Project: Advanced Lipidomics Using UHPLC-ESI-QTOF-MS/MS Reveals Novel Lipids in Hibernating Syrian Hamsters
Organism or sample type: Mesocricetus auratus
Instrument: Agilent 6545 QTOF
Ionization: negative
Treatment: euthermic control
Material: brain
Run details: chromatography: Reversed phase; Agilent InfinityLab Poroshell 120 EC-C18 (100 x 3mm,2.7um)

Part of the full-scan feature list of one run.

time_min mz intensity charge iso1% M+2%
0.73 102.056 4.0e4 1 5 -
0.73 280.103 3.9e4 1 12 -
0.73 165.040 3.7e4 - - -
0.73 259.022 2.4e4 - - -
0.73 322.114 1.9e4 1 16 -
0.73 178.017 1.8e4 - - -
0.73 180.033 1.8e4 - - -
0.73 218.994 1.5e4 - - -
0.73 198.988 1.4e4 - - -
0.73 1010.026 1.4e4 1 24 -
0.73 194.012 1.0e4 - - -
0.73 217.082 9.9e3 - - -
0.73 110.983 9.5e3 - - -
0.73 185.021 9.3e3 - - -
0.73 195.051 9.0e3 - - -
0.73 111.045 9.0e3 - - -
0.73 132.030 5.0e4 - - -
0.73 218.103 3.5e4 1 14 -
0.73 955.971 2.9e4 1 17 28
0.74 116.907 3.7e4 - - -
0.74 118.904 3.6e4 - - -
0.74 172.025 1.6e4 - - -
0.74 120.901 1.0e4 - - -
0.74 161.045 9.5e3 - - -
0.75 118.992 9.9e4 1 2 -
0.75 179.056 8.7e4 - - -
0.75 267.073 3.1e4 1 11 -
0.75 112.986 1.9e4 - - -
0.75 201.038 1.7e4 - - -
0.75 146.983 1.7e4 - - -
0.76 124.007 9.5e4 1 3 6
0.76 162.982 4.6e4 1 4 -
0.76 130.062 1.4e4 - - -
0.76 1081.898 1.1e4 1 26 104
0.76 212.065 9.9e3 - - -
0.76 356.117 9.1e3 1 18 -
0.77 141.017 1.0e5 1 4 -
0.77 145.062 7.6e4 1 6 -
0.77 114.056 9.5e3 - - -
0.77 112.051 9.0e3 - - -
0.77 127.051 8.8e3 - - -
0.78 104.035 1.9e4 - - -
0.78 156.991 1.8e4 1 7 10
0.78 134.047 7.0e4 - - -
0.78 135.031 6.5e4 1 6 18
0.78 111.019 5.2e4 1 4 -
0.78 118.051 2.3e4 - - -
0.78 145.086 1.1e4 - - -
0.78 116.072 8.8e3 - - -
0.79 189.113 2.1e4 1 9 -
0.80 151.026 6.2e4 - - -
0.81 130.087 3.5e4 1 8 -
0.81 115.020 2.0e4 - - -
0.81 164.071 2.0e4 1 13 -
0.81 169.086 1.1e4 1 16 -
0.82 171.102 1.2e4 1 14 -
0.82 125.097 8.9e3 - - -
0.83 381.191 1.3e4 1 28 -
0.84 291.146 1.2e4 1 18 -
0.84 173.118 1.1e4 1 12 -
0.85 185.118 9.5e3 1 12 -
0.88 151.038 1.5e4 - - -
0.88 349.202 9.8e3 1 19 -
0.88 138.019 1.3e4 1 10 -
0.88 367.212 1.1e4 1 23 -
0.88 187.133 1.0e4 1 11 -
0.89 351.217 1.9e4 1 20 -
0.91 211.134 1.5e4 1 16 -
0.93 115.004 1.4e4 - - -
0.96 133.014 2.0e4 - - -
0.98 179.071 2.0e4 1 11 -
0.98 333.207 1.2e4 1 20 -
0.99 309.207 4.1e4 1 20 -
0.99 311.222 2.4e4 1 16 -
0.99 313.237 1.9e4 1 20 -
0.99 335.222 1.4e4 1 20 -
0.99 329.233 1.0e4 - - -
1.00 157.123 2.7e4 1 11 -
1.08 473.218 1.3e4 1 25 7
1.14 343.227 2.6e4 1 22 -
1.15 283.227 9.9e3 1 19 -
1.18 293.212 1.3e4 1 19 -
1.18 317.212 2.5e4 1 17 -
1.26 297.243 7.3e4 1 20 -
1.26 319.227 4.1e4 1 22 -
1.37 313.238 3.5e4 1 17 3
1.38 297.243 1.0e5 1 18 3
1.38 295.228 8.8e4 1 18 -
1.44 317.212 4.2e4 1 20 -
1.47 319.227 1.9e4 1 22 -
1.49 199.170 4.3e4 1 14 2
1.49 341.212 1.8e4 1 22 -
1.55 445.296 2.3e4 1 28 9
1.57 269.212 1.1e4 1 18 -
1.72 297.243 2.1e4 1 22 -
1.74 122.969 4.4e4 - - -
1.77 213.186 9.5e3 1 11 -
1.79 431.315 1.0e4 1 28 -
1.86 449.327 8.8e3 1 28 -
1.87 271.228 1.2e4 1 18 4
1.90 295.227 1.3e4 1 21 -
2.04 119.036 1.2e4 - - -
2.04 524.278 1.1e4 1 32 8
2.07 297.243 2.5e4 1 20 -
2.11 500.278 1.4e4 1 31 7
2.15 100.967 3.9e4 - - -
2.17 227.201 1.6e5 1 14 1
2.18 524.278 2.8e4 1 28 6
2.25 500.278 2.5e4 1 26 5
2.31 297.243 1.2e4 1 24 -
2.38 253.217 2.9e5 1 16 -
2.41 327.234 2.4e6 1 20 2
2.41 283.243 1.6e4 1 25 -
2.41 554.346 1.3e4 1 32 7
2.41 409.236 1.1e4 1 27 6
2.49 241.217 1.8e4 - - -
2.51 452.277 1.3e4 1 25 6
2.58 303.234 4.1e6 1 25 3
2.58 385.236 1.9e4 1 22 4
2.59 580.361 9.3e3 1 31 7
2.61 554.346 8.1e4 1 28 5
2.61 636.349 8.9e3 1 34 -
2.62 241.217 1.2e5 1 14 2
2.67 279.233 4.6e5 1 18 -
2.67 361.259 2.6e4 1 20 3
2.67 227.201 8.9e3 1 18 -
2.69 478.293 7.7e4 1 24 4
2.69 299.258 1.8e4 1 21 -
2.69 560.296 8.8e3 1 26 -
2.70 452.277 3.2e4 1 24 4
2.76 528.309 9.2e3 1 29 8
2.77 580.362 4.6e4 1 27 6
2.79 406.296 1.1e4 1 30 7
2.80 580.326 1.6e4 1 34 8
2.80 594.341 1.3e4 1 33 7
2.81 329.248 3.6e4 1 24 3
2.84 267.233 2.8e5 1 14 2
2.86 599.319 2.3e4 1 28 7
2.87 478.293 5.5e4 1 23 5
2.90 524.299 1.5e4 1 28 5
2.91 528.309 9.0e3 1 31 8
2.92 329.248 2.8e5 1 21 2
2.96 461.290 1.5e4 1 35 7
3.00 305.249 1.4e5 1 19 3
3.05 437.290 1.9e4 1 29 6
3.07 511.473 2.3e4 1 34 7
3.07 436.283 1.0e4 - - -
3.08 255.235 5.0e6 1 24 2
3.08 337.235 3.7e4 1 26 -
3.08 419.239 9.0e3 1 25 4
3.16 305.248 9.4e4 1 22 3
3.18 358.296 3.8e4 1 23 4
3.22 462.299 1.9e4 1 29 6
3.27 281.251 5.8e6 1 30 -
3.27 363.251 4.7e4 1 21 -
3.27 563.504 3.2e4 1 40 9
3.27 445.254 1.2e4 1 25 7
3.28 379.231 1.2e4 1 26 60
3.31 331.264 7.0e5 1 22 2
3.32 431.316 1.2e4 1 31 7
3.36 384.311 6.7e4 1 24 4
3.41 389.291 4.7e5 1 22 3
3.41 349.275 1.3e4 1 19 -
3.42 269.248 5.1e4 1 18 2
3.46 582.377 3.1e4 1 30 6
3.47 506.325 4.3e4 1 25 5
3.47 471.332 1.9e4 1 28 6
3.51 307.264 1.1e5 1 18 2
3.54 389.292 2.4e6 1 21 3
3.54 255.232 2.0e5 - - -
3.54 269.248 1.9e5 1 15 2
3.54 480.310 1.2e5 1 23 4
3.54 349.275 5.3e4 1 19 3
3.54 365.246 2.3e4 1 22 33
3.54 562.312 1.3e4 1 33 7
3.54 375.272 1.3e4 1 37 60
3.54 277.184 1.0e4 1 19 5
3.54 599.525 1.0e4 1 39 12
3.54 423.270 9.6e3 1 20 -
3.54 397.274 9.3e3 - - -
3.56 415.306 1.9e4 1 23 -
3.65 506.324 1.3e4 1 47 13
3.65 357.279 1.0e4 1 27 5
3.69 415.306 1.1e5 1 21 4
3.71 295.264 5.1e4 1 22 -
3.82 403.306 1.8e4 1 23 5
3.87 333.279 5.1e4 1 21 3
3.89 464.314 1.8e4 - - -
3.94 403.306 8.0e4 1 21 4
3.96 627.556 1.0e4 1 36 8
3.98 283.266 5.8e6 1 29 3
3.98 365.267 6.0e4 1 20 3
3.98 567.535 2.6e4 1 37 7
3.98 447.270 1.7e4 1 24 5
3.98 381.247 1.3e4 1 26 54
3.98 589.517 1.0e4 1 41 10
4.00 493.352 1.1e4 1 29 -
4.02 386.327 1.5e4 1 40 9
4.04 359.295 5.5e4 1 25 3
4.06 413.305 1.2e4 1 27 -
